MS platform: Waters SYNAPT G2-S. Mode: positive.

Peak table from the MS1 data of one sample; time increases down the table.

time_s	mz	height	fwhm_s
536	176.926	2.5e2	14
536	121.038	1.8e2	5
536	269.102	1.3e2	13
538	91.014	4.9e2	25
538	153.122	3.8e2	5
538	135.111	3.3e2	9
538	151.916	2.9e2	11
538	138.964	2.6e2	17
538	170.091	2.4e2	21
538	251.125	2.1e2	10
538	109.016	2.1e2	19
538	92.959	1.6e2	21
539	118.026	4.5e2	5
539	219.053	2.6e2	20
539	158.956	2.3e2	20
540	199.145	2.5e2	12
543	413.273	4.7e2	9
543	265.138	2.6e2	14
543	293.174	2.1e2	10
544	471.228	4.9e2	5
544	179.100	3.6e2	14
544	236.164	3.5e2	14
544	87.998	3.0e2	12
544	223.129	2.3e2	17
544	274.169	2.2e2	10
544	101.932	1.5e2	14
545	431.235	2.5e2	4
545	121.094	2.2e2	5
545	92.959	2.0e2	11
546	94.959	4.0e2	18
546	269.133	3.3e2	8
546	293.110	3.0e2	6
546	487.202	1.9e2	6
547	329.195	3.2e2	16
547	192.944	3.0e2	9
547	116.969	2.6e2	44
547	107.079	2.3e2	51
547	149.126	1.9e2	5
547	232.887	1.8e2	5
548	214.914	4.3e2	27
